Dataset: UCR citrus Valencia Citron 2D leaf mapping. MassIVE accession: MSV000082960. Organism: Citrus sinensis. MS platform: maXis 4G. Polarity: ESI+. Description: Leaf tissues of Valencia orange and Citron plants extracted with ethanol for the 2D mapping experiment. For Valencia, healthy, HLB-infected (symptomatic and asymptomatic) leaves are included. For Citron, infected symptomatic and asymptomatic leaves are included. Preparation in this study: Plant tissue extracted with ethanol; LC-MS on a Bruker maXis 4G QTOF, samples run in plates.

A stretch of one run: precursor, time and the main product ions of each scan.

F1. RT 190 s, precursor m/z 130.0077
Ion m/z	relative abundance
83.0132	24
97.0072	35
112.9916	20
116.9856	28
122.0176	19
128.0102	100
130.0070	86

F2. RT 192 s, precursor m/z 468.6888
Ion m/z	relative abundance
130.0644	9
170.0581	8
203.0692	5
229.0872	5
271.0465	8
289.0579	8
304.0793	19
382.1418	6
460.6796	12
461.1897	5
466.1325	23
467.1308	6
467.1771	5
468.6890	100

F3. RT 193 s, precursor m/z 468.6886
Ion m/z	relative abundance
97.0322	9
130.0639	14
177.0759	8
203.1680	11
219.0187	9
244.1202	8
274.0953	8
363.0804	9
385.6503	10
440.2351	9
466.1315	11
466.6732	12
467.1844	9
468.6885	100

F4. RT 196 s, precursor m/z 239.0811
Ion m/z	relative abundance
146.0191	3
163.0492	4
167.0663	4
179.0320	3
182.0846	8
183.0916	3
183.9219	3
189.9925	4
193.0762	10
211.0863	10
213.0489	3
221.0770	6
235.0762	5
239.0789	100

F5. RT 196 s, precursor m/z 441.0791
Ion m/z	relative abundance
85.0286	19
109.0279	25
117.0184	19
145.0463	31
192.0669	18
219.0988	30
347.0684	20
347.2050	17
348.0958	16
368.1446	15
379.1277	21
404.4401	15
418.8900	18
441.0753	100

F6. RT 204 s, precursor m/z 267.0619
Ion m/z	relative abundance
99.0426	9
106.0060	7
120.0798	6
134.9417	8
165.0948	7
177.0555	8
191.1385	7
194.0436	13
219.1360	8
220.1359	8
236.0853	6
248.1749	8
252.9842	7
267.0606	100

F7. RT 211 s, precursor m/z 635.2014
Ion m/z	relative abundance
207.0717	24
337.0700	26
337.1096	96
341.1456	26
355.0883	25
368.1753	42
369.1216	25
431.1701	26
467.1755	28
485.1769	49
515.2422	24
589.1947	43
632.3276	25
635.1972	100

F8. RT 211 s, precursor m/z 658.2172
Ion m/z	relative abundance
181.0508	19
371.1518	36
449.1721	26
450.1596	17
467.1750	35
485.1821	59
486.1896	16
529.1811	17
589.1931	43
589.2350	21
607.2062	25
618.1938	21
635.2032	100
636.2041	31

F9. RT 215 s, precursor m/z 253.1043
Ion m/z	relative abundance
98.0363	8
121.0602	10
123.0399	65
137.0585	29
179.0633	17
201.9278	8
207.1763	7
209.0824	7
212.9650	8
229.9961	8
234.1160	8
234.9478	14
236.9450	7
253.1043	100

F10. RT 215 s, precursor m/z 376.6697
Ion m/z	relative abundance
259.1176	2
292.1318	3
304.1640	2
321.1534	3
326.1512	2
332.1450	3
340.6518	3
341.1580	4
346.0684	2
354.6573	31
355.1523	14
362.6648	3
367.6664	2
376.6700	100

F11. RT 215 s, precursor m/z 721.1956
Ion m/z	relative abundance
119.0519	7
147.0418	9
175.0368	19
207.0643	100
208.0683	14
377.1703	3
408.1719	3
717.3787	5
719.3047	3
719.3610	5
721.1874	4

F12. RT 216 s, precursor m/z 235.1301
Ion m/z	relative abundance
117.9960	10
139.1001	5
169.9379	7
174.9992	9
180.9922	3
202.9531	6
212.9704	7
215.0770	6
216.9273	6
229.9397	7
230.0876	6
231.9363	5
235.1289	100

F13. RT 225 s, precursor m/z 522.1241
Ion m/z	relative abundance
231.0531	6
274.0709	100
275.0707	11
522.1257	55

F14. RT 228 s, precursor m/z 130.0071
Ion m/z	relative abundance
78.9969	64
88.9471	45
96.9857	45
97.0084	57
102.0078	36
106.9901	15
122.0164	39
125.0022	40
130.0091	100

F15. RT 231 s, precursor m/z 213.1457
Ion m/z	relative abundance
85.0664	6
102.9654	5
125.9869	20
131.9304	5
138.9976	8
143.9966	5
149.9401	6
161.0339	6
162.0057	18
163.9575	7
172.9565	6
189.9978	7
210.7886	6
213.1459	100

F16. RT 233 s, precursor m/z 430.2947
Ion m/z	relative abundance
113.1325	48
114.1463	14
136.0793	15
169.1923	29
184.2197	19
186.2197	100
197.0122	14
213.0627	14
267.0568	15
268.0729	16
279.0677	21
384.9157	23
398.1270	20
408.8657	16

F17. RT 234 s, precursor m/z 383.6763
Ion m/z	relative abundance
239.1065	1
304.1363	2
313.1371	1
340.1679	1
360.6706	1
361.1737	1
368.6709	6
369.1741	3
369.6818	3
370.1811	2
374.6717	12
375.1752	4
375.6736	2
383.6764	100

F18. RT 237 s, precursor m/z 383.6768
Ion m/z	relative abundance
140.0565	3
147.0422	3
216.0616	3
243.1048	11
277.0797	2
285.1069	2
320.1400	2
359.7845	2
368.6746	8
374.6718	7
375.1786	6
381.2118	2
382.1288	2
383.6772	100

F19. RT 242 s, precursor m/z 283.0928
Ion m/z	relative abundance
131.0681	10
133.0614	9
137.0562	8
142.9615	9
165.1268	9
180.0811	8
202.9513	12
222.9706	11
242.9504	14
245.1128	9
262.0987	9
270.1111	11
281.0755	12
283.0912	100

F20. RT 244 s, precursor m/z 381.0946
Ion m/z	relative abundance
149.0646	14
203.0368	12
221.0748	13
227.0997	13
299.0038	12
307.1191	48
308.1160	13
319.1581	18
337.1653	24
338.8961	15
349.1648	19
366.0772	20
379.2177	76
381.0907	100

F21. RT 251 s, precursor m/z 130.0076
Ion m/z	relative abundance
78.9987	31
88.9576	21
88.9778	11
90.9467	16
113.0612	20
120.0227	51
124.0235	16
124.9997	24
127.0116	31
130.0084	100

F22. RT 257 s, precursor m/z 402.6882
Ion m/z	relative abundance
130.0634	9
287.0739	2
288.1272	4
302.1234	2
309.1656	3
319.2622	2
324.6801	3
340.1618	3
342.8967	2
353.1191	3
353.1596	3
389.2017	4
400.1655	3
402.6920	100

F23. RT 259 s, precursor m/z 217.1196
Ion m/z	relative abundance
95.0450	5
112.1169	5
157.0700	5
160.9940	4
161.0415	5
170.0292	7
179.0415	6
182.1203	5
183.0780	5
187.0467	9
193.0581	9
200.9438	6
215.0693	7
217.1175	100

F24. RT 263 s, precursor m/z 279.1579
Ion m/z	relative abundance
95.0801	8
100.9881	9
112.0710	8
123.0412	14
142.9612	9
179.1014	11
203.1782	9
213.9279	12
241.0455	8
252.9104	9
268.1077	10
277.1369	11
277.1755	38
279.1544	100

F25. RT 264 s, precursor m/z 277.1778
Ion m/z	relative abundance
163.1461	6
189.0525	7
207.0417	3
226.0197	4
226.7875	4
229.9960	6
234.9505	26
235.9564	6
236.9454	6
252.9543	14
257.9761	4
259.1682	5
265.1888	4
277.1768	100

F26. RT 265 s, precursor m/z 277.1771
Ion m/z	relative abundance
105.0699	2
134.9435	2
188.9668	2
189.0559	2
198.9387	3
234.9538	12
235.9566	2
236.9463	3
252.9607	7
253.0696	2
257.9691	5
259.0387	2
260.0885	2
277.1775	100

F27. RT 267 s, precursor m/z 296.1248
Ion m/z	relative abundance
113.0995	12
121.0984	13
143.0501	13
159.1017	12
189.0465	19
189.0681	12
227.1824	13
242.0927	15
245.0267	15
267.0576	12
269.9217	13
273.0756	15
277.2091	17
296.1232	100

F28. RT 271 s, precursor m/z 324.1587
Ion m/z	relative abundance
104.9952	8
105.0333	100
145.1043	8
148.0429	9
148.0727	9
187.0614	11
247.0983	9
249.1404	8
258.0675	9
281.0808	11
299.0841	12
302.0157	9
322.1038	13
324.1560	54

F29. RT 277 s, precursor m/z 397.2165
Ion m/z	relative abundance
128.0631	8
155.0864	22
173.0957	22
197.0954	17
199.1115	22
223.1127	7
233.0921	8
237.1281	8
265.1579	13
275.1443	9
289.1586	10
303.1370	100
304.1422	18
397.2163	25

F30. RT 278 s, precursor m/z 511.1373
Ion m/z	relative abundance
117.0520	17
255.1476	14
265.0828	15
267.0576	68
268.0616	16
280.1588	14
281.0718	22
285.0756	30
370.8677	22
412.1265	19
434.5228	14
444.0075	15
474.1467	16
511.1331	100

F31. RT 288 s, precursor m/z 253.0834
Ion m/z	relative abundance
107.0487	46
108.0515	12
135.0650	11
166.0876	100
167.0833	24
174.0894	14
209.9501	11
216.9167	10
217.1988	12
220.0139	10
220.0592	12
234.1510	16
234.9402	18
249.0170	11

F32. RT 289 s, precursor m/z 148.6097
Ion m/z	relative abundance
94.0653	61
117.0594	24
120.0753	34
122.0951	60
130.0062	54
130.0879	27
131.0583	26
134.0927	35
145.0099	55
147.0932	100

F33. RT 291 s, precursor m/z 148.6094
Ion m/z	relative abundance
78.9957	60
103.0417	42
124.9992	35
127.0757	72
130.0047	44
131.0644	70
132.0001	47
147.0892	100

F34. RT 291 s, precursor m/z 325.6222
Ion m/z	relative abundance
95.0121	55
113.9579	41
169.0877	54
170.0982	63
177.0462	54
191.0386	34
255.0721	66
271.0943	100
282.0915	60
284.0984	33
285.1049	35
294.0974	60
308.0445	42
312.0703	80

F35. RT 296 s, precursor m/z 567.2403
Ion m/z	relative abundance
337.1035	9
347.1238	5
375.1242	16
376.1279	5
451.1564	6
452.1619	100
453.1654	25
454.1653	4
567.2374	57

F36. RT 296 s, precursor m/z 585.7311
Ion m/z	relative abundance
135.1205	12
203.0359	10
221.0469	12
284.0583	18
290.2044	15
293.1828	11
310.0651	21
340.1194	100
341.1182	38
371.0641	11
380.0844	11
440.9926	12
442.0880	11
585.7382	52

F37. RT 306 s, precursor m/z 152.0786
Ion m/z	relative abundance
93.0710	17
110.0046	20
128.0182	29
129.0626	54
132.0413	22
133.0575	20
138.0644	73
141.0735	31
146.0326	23
146.9918	21
152.0773	100

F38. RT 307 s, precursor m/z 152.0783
Ion m/z	relative abundance
117.0452	63
127.0115	45
129.0223	58
129.0624	30
129.1094	30
130.8818	38
133.0600	43
134.0557	35
134.9451	36
137.8462	34
138.0211	53
138.0699	100
149.0628	36
152.0799	90

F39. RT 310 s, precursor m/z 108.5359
Ion m/z	relative abundance
81.0712	24
87.0036	100
96.0086	33
97.0247	30

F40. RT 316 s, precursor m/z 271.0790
Ion m/z	relative abundance
106.0841	44
162.0647	32
189.0581	40
201.0826	32
217.7452	32
218.0260	41
224.0298	47
227.0646	29
242.0439	29
251.0389	83
252.0606	100
254.0470	44
257.0675	78
258.0736	48

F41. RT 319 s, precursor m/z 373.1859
Ion m/z	relative abundance
111.0442	31
147.0657	15
149.0567	13
187.0961	60
197.0156	21
213.0722	10
227.1306	11
275.1555	18
308.1537	16
309.1784	12
327.1546	14
331.1861	13
345.0687	18
373.1816	100

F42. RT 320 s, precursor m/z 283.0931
Ion m/z	relative abundance
110.0719	11
133.0684	11
140.0315	12
195.1766	12
203.9504	13
205.1686	10
215.1190	13
217.0515	12
249.1023	11
252.0575	12
276.1253	10
277.0970	20
281.0764	15
283.0939	100

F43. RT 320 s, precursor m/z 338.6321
Ion m/z	relative abundance
116.9879	7
135.0856	9
143.0857	8
158.0120	13
176.0184	16
229.0973	10
234.0912	15
238.1142	7
243.0934	11
254.8668	9
282.1257	8
288.0879	6
337.0606	8
337.1020	100

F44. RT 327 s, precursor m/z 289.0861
Ion m/z	relative abundance
155.0860	4
161.0358	4
170.0404	7
175.0380	8
187.0373	5
229.0847	30
248.0608	7
251.0674	18
257.0639	25
266.0696	64
267.0705	6
275.0750	100
276.0753	7
285.0436	7

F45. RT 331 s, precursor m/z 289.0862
Ion m/z	relative abundance
155.0846	9
161.0331	7
175.0384	8
211.0762	6
213.0515	6
229.0876	25
230.0892	9
248.0562	11
251.0708	15
257.0631	17
266.0709	86
269.0751	10
275.0754	100
285.0347	8

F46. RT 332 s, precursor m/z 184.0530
Ion m/z	relative abundance
113.9624	10
133.0423	11
133.9810	9
141.9586	11
145.0257	11
147.1500	11
152.0280	12
159.9669	10
161.0351	100
167.1059	14
170.0408	75
172.0338	13
173.0442	16
179.0503	28

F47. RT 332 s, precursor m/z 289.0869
Ion m/z	relative abundance
133.0420	8
155.0794	5
170.0404	6
175.0364	9
213.0513	7
229.0847	27
230.0899	15
251.0651	24
256.9994	7
257.0653	17
266.0687	57
273.0682	5
275.0740	100
278.0816	7

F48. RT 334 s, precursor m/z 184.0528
Ion m/z	relative abundance
115.9776	9
134.0228	7
135.1463	9
141.9557	10
152.0333	13
157.0614	7
159.9674	12
161.0341	35
168.0503	8
170.0397	100
171.0810	7
173.0378	10
179.0487	33
182.0503	21

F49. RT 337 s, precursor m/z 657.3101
Ion m/z	relative abundance
187.0966	5
227.0882	3
245.1385	7
267.1159	6
337.1356	2
413.1787	21
414.1784	4
451.0825	3
453.2126	8
548.8543	2
615.2335	2
619.3418	2
654.2919	2
657.3102	100

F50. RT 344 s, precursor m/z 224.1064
Ion m/z	relative abundance
105.0332	100
106.0334	9
112.9891	7
133.1041	7
159.0373	8
164.0824	8
178.0597	8
183.0100	7
184.9666	12
191.0704	7
196.1131	7
199.9995	10
212.8122	9
224.1098	52

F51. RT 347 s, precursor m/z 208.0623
Ion m/z	relative abundance
146.0314	8
147.0206	8
170.0237	9
171.0796	11
176.0407	25
183.0863	7
185.0456	100
194.0524	88
197.0538	24
198.0627	9
199.0598	7
200.0485	10
201.9896	6
208.0632	56

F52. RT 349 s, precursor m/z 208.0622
Ion m/z	relative abundance
84.9610	7
139.0222	8
141.0196	11
153.0712	10
158.0956	6
176.0424	8
183.0533	7
184.0479	7
185.0460	100
194.0513	85
197.0572	20
198.0408	9
199.0576	13
208.0618	50

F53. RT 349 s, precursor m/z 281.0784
Ion m/z	relative abundance
129.0325	1
180.0778	2
181.0876	10
196.1124	8
200.9454	1
208.1131	1
212.1150	1
224.1084	2
226.0593	1
244.0894	2
259.1058	1
266.1501	3
271.0947	1
281.0779	100

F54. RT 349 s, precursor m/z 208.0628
Ion m/z	relative abundance
84.9585	12
102.9745	8
143.9990	7
155.0961	7
161.9898	8
176.0494	5
182.0694	6
185.0484	100
194.0532	58
195.2448	5
196.0310	7
197.0566	17
200.0484	9
208.0617	32

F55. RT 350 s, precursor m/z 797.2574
Ion m/z	relative abundance
281.0771	100
282.0812	14
299.0887	32
300.0901	3
539.1667	29
540.1736	12

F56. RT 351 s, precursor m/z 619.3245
Ion m/z	relative abundance
125.0567	6
159.1177	4
163.1117	4
259.0943	4
259.1694	8
267.9402	4
281.0804	5
283.0543	3
327.0778	4
337.1101	8
361.1854	7
361.2365	100
362.2377	24
379.2443	5

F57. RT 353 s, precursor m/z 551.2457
Ion m/z	relative abundance
341.1253	2
374.1634	4
397.1569	2
423.8345	3
437.1782	14
438.1851	9
439.1921	5
451.1885	12
452.1638	2
526.9940	2
534.2534	3
537.8229	2
540.9903	2
551.2447	100

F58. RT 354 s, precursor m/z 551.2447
Ion m/z	relative abundance
294.1715	4
374.1870	4
376.1541	4
413.1726	6
436.1461	5
437.1778	14
438.1874	6
451.1880	12
452.2035	5
455.1344	4
478.2150	4
490.2572	5
526.9897	5
551.2461	100

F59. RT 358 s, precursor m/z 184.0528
Ion m/z	relative abundance
83.9756	27
97.9642	33
105.0364	23
111.1200	22
131.9759	23
133.0401	53
137.0007	31
140.0608	29
142.0789	27
159.9705	69
160.9709	40
161.0374	100
162.0271	38
181.0081	27

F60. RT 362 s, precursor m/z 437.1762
Ion m/z	relative abundance
199.1066	1
231.1051	1
244.0968	1
283.0982	8
284.1004	4
285.1164	1
320.1277	1
359.1282	2
360.1371	24
361.1420	8
401.9426	1
402.9502	1
435.2182	1
437.1785	100
